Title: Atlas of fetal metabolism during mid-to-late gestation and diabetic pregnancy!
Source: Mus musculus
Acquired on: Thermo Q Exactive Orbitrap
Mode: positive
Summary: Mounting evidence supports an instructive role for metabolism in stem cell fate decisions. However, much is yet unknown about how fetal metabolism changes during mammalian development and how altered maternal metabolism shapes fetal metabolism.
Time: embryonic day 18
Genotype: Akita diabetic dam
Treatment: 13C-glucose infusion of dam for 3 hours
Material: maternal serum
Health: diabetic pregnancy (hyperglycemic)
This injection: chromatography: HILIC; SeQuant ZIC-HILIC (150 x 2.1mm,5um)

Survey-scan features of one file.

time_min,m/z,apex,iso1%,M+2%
5.31,261.143,1.6e5,18,-
5.31,212.129,1.5e5,-,-
5.31,201.126,1.4e5,-,-
5.31,613.171,1.4e5,29,-
5.31,157.060,1.4e5,-,-
5.31,213.122,1.2e5,-,-
5.31,146.026,1.1e5,-,-
5.31,327.006,8.0e4,-,-
5.31,199.063,7.9e4,-,-
5.31,134.158,7.3e4,-,-
5.31,410.122,7.2e4,-,-
5.31,336.086,6.8e4,-,-
5.31,208.059,6.3e4,-,-
5.31,527.051,5.6e4,-,-
5.31,540.176,5.5e4,-,-
5.31,205.081,5.3e4,-,-
5.31,838.200,5.0e4,67,-
5.31,200.122,4.7e4,-,-
5.31,184.071,4.0e4,-,-
5.31,616.227,3.7e4,-,-
5.31,612.174,3.7e4,-,-
5.31,244.117,3.6e4,-,-
5.31,138.098,3.2e4,-,-
5.31,135.114,2.8e4,-,-
5.31,512.097,2.8e4,-,-
5.31,142.086,2.5e4,-,-
5.36,239.007,2.8e5,-,-
5.36,279.028,2.7e5,-,-
5.36,371.156,2.6e5,14,-
5.36,409.081,2.1e5,-,-
5.36,204.086,2.0e5,-,-
5.36,315.157,1.8e5,13,-
5.36,261.083,1.7e5,-,-
5.36,501.054,1.3e5,-,-
5.36,232.094,1.3e5,-,-
5.36,439.051,1.3e5,-,-
5.36,119.070,1.2e5,-,-
5.36,212.177,1.1e5,-,-
5.36,412.138,8.5e4,-,-
5.36,295.128,8.3e4,-,-
5.36,301.010,8.1e4,-,-
5.36,101.060,8.1e4,-,-
5.36,322.051,7.6e4,-,-
5.36,82.989,7.3e4,-,-
5.36,408.086,7.2e4,-,-
5.36,509.040,7.2e4,-,-
5.36,443.052,6.9e4,-,-
5.36,469.048,6.7e4,-,-
5.36,359.120,6.4e4,-,-
5.36,382.091,6.4e4,-,-
5.36,339.094,5.8e4,-,-
5.36,532.190,5.8e4,-,-
5.36,246.109,5.2e4,-,-
5.36,182.048,5.1e4,-,-
5.36,483.044,5.1e4,-,-
5.36,430.067,5.1e4,-,-
5.36,244.074,5.1e4,-,-
5.36,642.150,5.0e4,-,-
5.36,656.146,4.8e4,-,-
5.36,487.058,4.7e4,-,-
5.36,276.083,4.4e4,-,-
5.36,450.094,4.4e4,-,-
5.36,512.144,4.3e4,-,-
5.36,447.037,3.8e4,-,-
5.36,183.041,3.6e4,-,-
5.36,287.014,3.6e4,-,-
5.36,605.184,3.5e4,-,-
5.36,347.120,3.4e4,-,-
5.36,320.109,3.3e4,-,-
5.36,307.112,3.1e4,-,-
5.36,212.078,3.0e4,-,-
5.36,461.187,2.7e4,-,-
5.36,192.049,2.4e4,-,-
5.36,297.289,2.3e4,-,-
5.36,195.105,2.2e4,-,-
5.36,275.122,1.9e4,-,-
5.41,188.127,3.7e5,10,-
5.41,72.081,2.7e5,-,-
5.41,623.122,2.6e5,18,-
5.41,222.096,2.3e5,13,-
5.41,431.063,2.3e5,14,-
5.41,444.136,2.2e5,14,-
5.41,147.112,1.8e5,-,-
5.41,816.218,1.7e5,48,13
5.41,631.108,1.6e5,17,-
5.41,212.062,1.6e5,-,-
5.41,201.022,1.5e5,-,-
5.41,224.112,1.5e5,-,-
5.41,200.977,1.4e5,-,-
5.41,194.048,1.2e5,-,-
5.41,212.105,1.1e5,-,-
5.41,165.031,7.6e4,-,-
5.41,653.090,6.2e4,-,-
5.41,263.123,6.1e4,-,-
5.41,634.164,5.7e4,-,-
5.41,512.164,4.6e4,-,-
5.41,461.033,4.4e4,-,-
5.41,359.183,4.4e4,-,-
5.41,630.111,4.4e4,-,-
5.41,257.148,4.3e4,-,-
5.41,197.058,3.9e4,-,-
5.41,538.093,2.5e4,-,-
5.41,154.049,2.3e4,-,-
5.41,834.596,2.3e4,-,-
5.41,257.112,2.3e4,-,-
5.41,74.097,1.8e4,-,-
5.47,645.103,2.4e5,20,-
5.47,526.160,1.8e5,18,-
5.47,518.174,1.7e5,22,-
5.47,212.013,1.4e5,-,-
5.47,201.080,9.1e4,-,-
5.47,201.086,8.4e4,-,-
5.47,212.111,5.0e4,-,-
5.47,525.164,4.6e4,-,-
5.47,661.077,4.3e4,-,-
5.47,217.154,4.2e4,-,-
5.47,216.122,3.3e4,-,-
5.47,130.061,3.2e4,-,-
5.47,639.094,3.0e4,-,-
5.47,587.017,2.9e4,-,-
5.47,455.178,2.5e4,-,-
5.47,266.122,2.3e4,-,-
5.47,316.984,1.7e4,-,-
5.52,282.118,2.7e5,9,-
5.52,396.107,2.5e5,17,-
5.52,124.087,2.2e5,-,-
5.52,182.102,1.9e5,-,-
5.52,212.084,1.5e5,-,-
5.52,445.059,1.5e5,-,-
5.52,259.053,1.1e5,-,-
5.52,529.217,1.0e5,19,-
5.52,158.044,9.1e4,-,-
5.52,118.103,8.4e4,-,-
5.52,282.153,7.5e4,-,-
5.52,201.018,6.7e4,-,-
5.52,318.150,5.3e4,-,-
5.52,170.032,4.5e4,-,-
5.52,212.135,4.0e4,-,-
5.52,186.076,3.9e4,-,-
5.52,604.136,3.4e4,-,-
5.52,130.080,3.0e4,-,-
5.52,373.135,2.7e4,-,-
5.52,320.169,2.5e4,-,-
5.52,605.027,2.5e4,-,-
5.52,238.128,2.4e4,-,-
5.57,118.120,3.4e5,-,-
5.57,118.101,1.8e5,-,-
5.57,422.103,1.6e5,-,-
5.57,292.149,1.4e5,28,-
5.57,118.104,1.0e5,-,-
5.57,249.107,1.0e5,-,-
5.57,339.175,1.0e5,-,-
5.57,212.125,9.4e4,-,-
5.57,245.076,7.4e4,-,-
5.57,170.067,5.5e4,-,-
5.57,130.091,4.7e4,-,-
5.57,538.159,3.9e4,-,-
5.57,408.106,3.6e4,-,-
5.57,421.107,3.5e4,-,-
5.57,500.294,3.3e4,-,-
5.57,104.099,3.0e4,-,-
5.57,618.179,2.5e4,-,-
5.57,168.065,2.4e4,-,-
5.57,241.042,1.8e4,-,-
5.62,118.072,4.1e5,5,-
5.62,118.119,3.2e5,-,-
5.62,118.082,2.6e5,-,-
5.62,118.090,2.3e5,-,-
5.62,356.216,1.8e5,20,-
5.62,120.090,1.5e5,-,-
5.62,212.010,1.1e5,-,-
5.62,164.073,1.1e5,-,-
5.62,212.058,1.0e5,-,-
5.62,130.069,8.8e4,-,-
5.62,130.101,8.7e4,-,-
5.62,130.159,8.5e4,-,-
5.62,500.080,5.5e4,-,-
5.62,304.149,5.3e4,-,-
5.62,552.156,5.0e4,-,-
5.62,667.085,3.7e4,-,-
5.62,212.052,3.6e4,-,-
5.62,147.047,3.6e4,-,-
5.62,295.077,3.0e4,-,-
5.62,166.107,2.6e4,-,-
5.62,704.178,2.4e4,-,-
5.62,155.081,2.3e4,-,-
5.62,185.164,2.1e4,-,-
5.67,341.172,3.6e5,14,-
5.67,118.053,2.3e5,-,-
5.67,733.252,1.5e5,48,-
5.67,118.050,1.1e5,-,-
5.67,118.068,1.1e5,-,-
5.67,84.081,9.8e4,-,-
5.67,245.015,6.8e4,-,-
5.67,155.010,6.5e4,-,-
5.67,272.088,6.4e4,-,-
5.67,187.107,5.5e4,-,-
5.67,368.216,4.6e4,-,-
5.67,923.573,4.5e4,-,-
5.67,352.169,4.2e4,-,-
5.67,131.083,4.1e4,-,-
5.67,351.174,3.9e4,-,-
5.67,404.983,3.7e4,-,-
5.67,467.101,3.4e4,-,-
5.67,145.097,2.4e4,-,-
5.67,177.086,2.3e4,-,-
5.67,467.041,2.3e4,-,-
5.67,201.111,1.9e4,-,-
5.67,205.089,1.6e4,-,-
5.72,316.114,4.1e5,14,-
5.72,616.174,2.5e5,43,-
5.72,118.073,1.6e5,13,-
5.72,194.102,1.3e5,-,-
5.72,240.108,1.1e5,-,-
5.72,130.103,7.9e4,-,-
5.72,162.021,5.8e4,-,-
5.72,170.115,5.2e4,-,-
5.72,170.150,4.1e4,-,-
5.72,172.036,3.5e4,-,-
5.72,336.200,3.1e4,-,-
5.72,188.102,2.7e4,-,-
5.72,235.091,2.6e4,-,-
5.72,197.053,2.6e4,-,-
5.72,167.091,2.5e4,-,-
5.72,100.039,2.5e4,-,-
5.72,196.063,2.2e4,-,-
5.72,255.242,1.6e4,-,-
5.77,482.153,2.4e5,15,-
5.77,267.057,1.7e5,-,-
5.77,117.067,1.2e5,-,-
5.77,173.091,9.2e4,-,-
5.77,212.175,9.0e4,-,-
5.77,166.072,7.0e4,-,-
5.77,171.089,6.3e4,-,-
5.77,270.073,3.5e4,-,-
5.77,504.134,3.1e4,-,-
5.77,478.144,2.7e4,-,-
5.77,187.057,2.5e4,-,-
5.77,925.467,2.0e4,-,-
5.77,257.073,1.9e4,-,-
5.77,166.097,1.7e4,-,-
5.77,304.247,1.7e4,-,-
5.83,116.037,4.1e5,-,-
5.83,70.066,3.4e5,-,-
5.83,116.062,1.4e5,-,-
5.83,245.148,6.2e4,-,-
5.83,337.159,5.5e4,-,-
5.83,170.117,5.4e4,-,-
5.83,170.069,4.4e4,-,-
5.83,276.125,2.6e4,-,-
5.83,180.032,2.5e4,-,-
5.83,190.049,2.1e4,-,-
5.83,228.231,2.1e4,-,-
5.83,184.060,1.4e4,-,-
5.88,116.061,2.6e5,-,-
5.88,160.096,2.0e5,-,-
5.88,117.087,8.0e4,-,-
5.88,250.139,7.6e4,-,-
5.88,230.132,5.0e4,-,-
5.88,381.178,4.0e4,-,-
5.88,227.078,3.8e4,-,-
5.88,696.721,2.8e4,-,-
5.88,302.158,2.1e4,-,-
5.88,923.461,2.1e4,-,-
5.88,156.101,1.8e4,-,-
5.88,107.070,1.5e4,-,-
5.93,116.054,3.7e5,-,-
5.93,116.102,3.2e5,-,-
5.93,116.087,2.0e5,-,-
5.93,116.064,1.6e5,-,-
5.93,116.081,1.5e5,-,-
5.93,731.236,1.4e5,65,-
5.93,211.104,1.0e5,-,-
5.93,227.138,6.3e4,-,-
5.93,160.034,5.2e4,-,-
5.93,236.148,4.2e4,-,-
5.93,90.092,3.7e4,-,-
5.93,498.278,3.1e4,-,-
5.93,219.122,2.9e4,-,-
5.93,234.143,2.7e4,-,-
5.93,334.184,2.4e4,-,-
5.93,121.087,2.4e4,-,-
5.93,226.118,2.3e4,-,-
5.93,225.115,2.3e4,-,-
5.93,209.068,2.2e4,-,-
5.93,241.103,1.7e4,-,-
5.98,354.201,9.8e4,26,-
5.98,382.124,6.3e4,-,-
5.98,309.146,5.4e4,-,-
5.98,214.118,3.6e4,-,-
5.98,154.026,3.1e4,-,-
5.98,217.117,3.0e4,-,-
5.98,456.101,2.8e4,-,-
5.98,871.628,2.8e4,-,-
5.98,212.115,2.3e4,-,-
5.98,152.070,2.1e4,-,-
5.98,171.108,1.7e4,-,-
6.03,116.036,4.1e5,-,-
6.03,970.364,3.5e5,-,-
6.03,229.154,2.6e5,15,-
6.03,116.077,2.1e5,-,-
6.03,970.920,1.5e5,48,-
6.03,117.076,1.5e5,-,-
6.03,286.175,9.4e4,-,-
6.03,219.133,7.1e4,-,-
6.03,133.101,6.7e4,-,-
6.03,297.143,6.5e4,-,-
6.03,182.071,6.3e4,-,-
6.03,972.814,4.2e4,-,-
6.03,133.055,4.1e4,-,-
6.03,873.828,3.7e4,-,-
6.03,174.148,3.5e4,-,-
6.03,748.226,3.0e4,-,-
6.03,115.064,1.9e4,-,-
6.03,434.037,1.7e4,-,-
6.03,186.148,1.7e4,-,-
6.09,116.059,2.0e5,-,-
6.09,116.102,1.5e5,-,-
6.09,182.146,8.2e4,-,-
6.09,134.057,4.3e4,-,-
6.09,157.097,4.1e4,-,-
6.09,968.139,3.9e4,275,-
6.09,290.159,3.7e4,-,-
6.09,873.728,3.5e4,-,-
6.09,273.107,2.1e4,-,-
6.09,416.026,2.0e4,-,-
6.14,155.042,4.1e5,5,-
6.14,204.062,2.1e5,-,-
6.14,90.055,2.0e5,-,-
6.14,970.142,2.0e5,149,-
6.14,250.050,1.7e5,-,-
6.14,226.044,1.7e5,-,-
6.14,147.043,1.7e5,-,-
6.14,968.361,1.5e5,88,-
6.14,123.044,1.3e5,-,-
6.14,119.049,1.1e5,-,-
6.14,254.122,1.1e5,-,-
6.14,971.256,9.0e4,-,-
6.14,133.044,6.4e4,-,-
6.14,968.251,6.1e4,150,-
6.14,873.531,5.9e4,-,-
6.14,797.247,5.7e4,66,-
6.14,972.480,5.5e4,43,36
6.14,969.919,5.2e4,-,-
6.14,363.153,5.1e4,-,-
6.14,220.036,4.5e4,-,-
6.14,190.143,4.5e4,-,-
6.14,183.077,4.2e4,-,-
6.14,225.086,3.7e4,-,-
6.14,265.113,3.2e4,-,-
6.14,133.079,2.8e4,-,-
6.14,872.128,2.6e4,-,-
6.14,123.055,1.7e4,-,-
6.20,970.697,3.2e5,15,17
6.20,970.252,2.5e5,124,-
6.20,393.167,1.6e5,22,-
6.20,314.133,1.5e5,-,-
6.20,971.031,1.3e5,39,-
6.20,877.136,1.1e5,-,-
6.20,182.107,1.0e5,-,-
6.20,972.257,9.5e4,42,41
6.20,971.479,8.6e4,88,-
6.20,279.100,7.0e4,-,-
6.20,180.068,6.6e4,-,-
6.20,182.074,6.6e4,-,-
6.20,133.077,6.1e4,-,-
6.20,971.589,5.7e4,87,-
6.20,160.186,5.4e4,-,-
6.20,364.090,5.4e4,-,-
6.20,133.019,5.3e4,-,-
6.20,873.427,4.1e4,65,-
6.20,871.923,4.0e4,-,-
6.20,445.163,4.0e4,-,-
6.20,171.016,3.7e4,-,-
6.20,122.095,3.6e4,-,-
6.20,122.045,3.2e4,-,-
6.20,872.027,2.8e4,-,-
6.20,871.725,2.7e4,119,-
6.20,242.018,1.6e4,-,-
6.25,161.092,3.0e5,15,8
6.25,333.167,2.7e5,-,-
6.25,162.057,2.6e5,8,-
6.25,162.166,1.4e5,-,-
6.25,970.031,1.0e5,-,-
6.25,182.015,8.2e4,-,-
6.25,236.123,6.6e4,-,-
6.25,365.172,5.6e4,-,-
6.25,873.327,5.1e4,-,-
6.25,969.139,4.8e4,-,-
6.25,182.144,4.5e4,-,-
6.25,871.821,4.3e4,-,-
6.25,875.032,4.3e4,-,-
6.25,875.833,3.8e4,148,-
6.25,160.158,3.5e4,-,-
6.25,874.929,2.4e4,168,-
6.25,166.097,2.0e4,-,-
6.25,178.035,1.8e4,-,-
6.25,614.179,1.4e4,-,-
6.30,188.034,1.3e5,-,-
6.30,163.109,1.1e5,-,-
